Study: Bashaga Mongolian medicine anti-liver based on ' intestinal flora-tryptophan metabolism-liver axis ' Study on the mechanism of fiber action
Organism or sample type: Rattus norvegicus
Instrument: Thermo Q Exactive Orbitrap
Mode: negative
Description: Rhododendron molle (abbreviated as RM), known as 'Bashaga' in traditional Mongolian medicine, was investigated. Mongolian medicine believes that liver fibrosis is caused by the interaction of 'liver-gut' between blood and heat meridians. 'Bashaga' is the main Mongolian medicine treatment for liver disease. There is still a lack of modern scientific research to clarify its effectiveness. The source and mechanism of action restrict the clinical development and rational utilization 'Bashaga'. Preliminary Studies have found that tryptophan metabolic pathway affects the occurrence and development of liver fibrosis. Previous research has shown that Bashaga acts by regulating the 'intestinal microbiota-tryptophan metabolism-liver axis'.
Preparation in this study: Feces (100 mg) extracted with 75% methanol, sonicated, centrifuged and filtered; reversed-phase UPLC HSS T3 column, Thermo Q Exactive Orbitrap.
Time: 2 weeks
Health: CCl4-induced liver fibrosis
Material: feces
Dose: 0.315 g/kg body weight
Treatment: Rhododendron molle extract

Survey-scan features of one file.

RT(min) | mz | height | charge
12.21 | 383.189 | 8.4e4 | -
12.21 | 498.297 | 7.5e4 | -
12.21 | 519.366 | 5.9e4 | -
12.21 | 669.264 | 5.8e4 | -
12.21 | 147.969 | 4.1e4 | -
12.21 | 511.274 | 3.2e4 | -
12.25 | 614.952 | 9.2e4 | -
12.25 | 558.473 | 6.9e4 | -
12.25 | 423.347 | 6.8e4 | -
12.25 | 310.841 | 4.5e4 | -
12.29 | 233.154 | 4.0e4 | -
12.29 | 739.766 | 3.4e4 | -
12.29 | 162.939 | 3.2e4 | -
12.29 | 571.436 | 3.1e4 | -
12.29 | 894.771 | 2.9e4 | -
12.32 | 521.257 | 1.6e5 | 1
12.39 | 341.269 | 1.0e5 | -
12.39 | 669.310 | 7.1e4 | -
12.39 | 890.855 | 6.2e4 | -
12.39 | 888.859 | 5.9e4 | -
12.39 | 224.803 | 5.8e4 | -
12.43 | 148.014 | 5.0e4 | -
12.43 | 163.907 | 4.3e4 | -
12.43 | 193.015 | 3.6e4 | -
12.43 | 172.014 | 3.3e4 | -
12.46 | 532.925 | 4.7e5 | 1
12.46 | 220.948 | 3.6e5 | -
12.46 | 366.940 | 2.9e5 | -
12.46 | 679.351 | 1.8e5 | 1
12.46 | 558.924 | 1.6e5 | -
12.46 | 144.019 | 1.0e5 | -
12.46 | 368.937 | 8.6e4 | -
12.46 | 200.954 | 6.1e4 | -
12.46 | 190.937 | 5.7e4 | -
12.46 | 560.921 | 5.5e4 | -
12.46 | 305.926 | 5.4e4 | -
12.46 | 249.919 | 5.3e4 | -
12.46 | 230.881 | 4.6e4 | -
12.46 | 165.905 | 3.6e4 | -
12.50 | 106.040 | 4.1e5 | -
12.50 | 196.026 | 1.9e5 | -
12.50 | 718.500 | 1.2e5 | -
12.50 | 390.904 | 9.2e4 | -
12.50 | 131.035 | 8.7e4 | -
12.50 | 145.051 | 7.9e4 | -
12.50 | 117.019 | 4.7e4 | -
12.50 | 245.021 | 4.3e4 | -
12.50 | 134.035 | 3.9e4 | -
12.50 | 186.030 | 3.6e4 | -
12.50 | 275.904 | 3.3e4 | -
12.50 | 158.035 | 3.3e4 | -
12.50 | 258.943 | 3.2e4 | -
12.54 | 107.955 | 1.3e5 | -
12.54 | 505.262 | 1.1e5 | -
12.54 | 236.979 | 3.3e4 | -
12.54 | 173.925 | 3.1e4 | -
12.54 | 467.410 | 3.1e4 | -
12.54 | 162.013 | 3.0e4 | -
12.57 | 397.332 | 3.0e5 | 1
12.57 | 589.479 | 2.7e5 | 1
12.57 | 525.325 | 1.9e5 | 1
12.57 | 479.154 | 1.4e5 | -
12.57 | 382.221 | 1.3e5 | -
12.57 | 171.030 | 9.6e4 | -
12.57 | 124.954 | 7.5e4 | -
12.57 | 687.392 | 7.3e4 | -
12.57 | 136.025 | 6.2e4 | -
12.57 | 149.985 | 5.0e4 | -
12.57 | 169.999 | 4.9e4 | -
12.57 | 732.561 | 4.9e4 | -
12.57 | 231.931 | 4.8e4 | -
12.57 | 725.058 | 4.5e4 | -
12.57 | 538.328 | 4.0e4 | -
12.61 | 126.904 | 5.8e5 | -
12.61 | 423.348 | 4.4e5 | 1
12.61 | 169.014 | 4.2e5 | -
12.61 | 395.189 | 2.2e5 | -
12.61 | 182.918 | 2.1e5 | -
12.61 | 573.484 | 1.8e5 | 1
12.61 | 356.047 | 1.7e5 | -
12.61 | 121.998 | 1.7e5 | -
12.61 | 397.168 | 1.4e5 | -
12.61 | 187.025 | 1.3e5 | -
12.61 | 523.273 | 1.2e5 | -
12.61 | 203.020 | 1.1e5 | -
12.61 | 141.019 | 1.0e5 | -
12.61 | 146.959 | 9.5e4 | -
12.61 | 211.025 | 9.4e4 | -
12.61 | 475.881 | 9.0e4 | -
12.61 | 228.904 | 7.7e4 | -
12.61 | 175.025 | 7.6e4 | -
12.61 | 140.024 | 7.4e4 | -
12.61 | 449.363 | 6.8e4 | -
12.61 | 136.969 | 6.5e4 | -
12.61 | 194.010 | 5.8e4 | -
12.61 | 152.920 | 5.2e4 | -
12.61 | 178.025 | 5.2e4 | -
12.61 | 130.040 | 4.8e4 | -
12.61 | 213.015 | 4.6e4 | -
12.61 | 149.987 | 4.4e4 | -
12.64 | 161.009 | 5.4e5 | -
12.64 | 106.003 | 2.4e5 | -
12.64 | 218.905 | 1.4e5 | -
12.64 | 199.025 | 1.1e5 | -
12.64 | 121.003 | 9.4e4 | -
12.64 | 150.990 | 8.8e4 | -
12.64 | 107.024 | 8.3e4 | -
12.64 | 197.010 | 8.0e4 | -
12.64 | 109.998 | 5.9e4 | -
12.64 | 508.324 | 5.5e4 | -
12.64 | 244.002 | 4.0e4 | -
12.68 | 245.903 | 2.5e5 | -
12.68 | 246.895 | 2.2e5 | -
12.68 | 241.899 | 2.0e5 | -
12.68 | 353.200 | 1.3e5 | -
12.68 | 118.003 | 8.4e4 | -
12.68 | 109.003 | 5.5e4 | -
12.68 | 243.882 | 4.5e4 | -
12.68 | 360.714 | 3.7e4 | -
12.72 | 249.891 | 2.3e5 | -
12.72 | 226.909 | 2.1e5 | -
12.72 | 247.899 | 1.2e5 | -
12.72 | 115.916 | 1.2e5 | -
12.72 | 580.989 | 1.1e5 | -
12.72 | 601.479 | 1.0e5 | -
12.72 | 199.901 | 9.3e4 | -
12.72 | 184.914 | 8.4e4 | -
12.72 | 166.022 | 7.4e4 | -
12.72 | 243.995 | 6.5e4 | -
12.72 | 240.902 | 6.1e4 | -
12.72 | 346.930 | 5.5e4 | -
12.72 | 151.997 | 5.1e4 | -
12.72 | 170.018 | 4.7e4 | -
12.75 | 600.520 | 4.3e5 | 1
12.75 | 510.340 | 2.2e5 | 1
12.75 | 525.288 | 2.1e5 | 1
12.75 | 680.295 | 1.0e5 | -
12.75 | 582.985 | 1.0e5 | -
12.75 | 607.273 | 8.8e4 | -
12.75 | 115.886 | 6.2e4 | -
12.75 | 176.046 | 6.0e4 | -
12.75 | 765.272 | 6.0e4 | -
12.75 | 595.318 | 5.7e4 | -
12.75 | 212.020 | 4.9e4 | -
12.75 | 143.035 | 4.4e4 | -
12.75 | 821.031 | 4.4e4 | -
12.79 | 493.351 | 8.2e4 | -
12.79 | 935.226 | 6.2e4 | -
12.82 | 578.972 | 1.9e5 | -
12.82 | 580.969 | 1.5e5 | -
12.82 | 576.975 | 9.4e4 | -
12.82 | 850.249 | 5.1e4 | -
12.90 | 383.189 | 5.3e5 | -
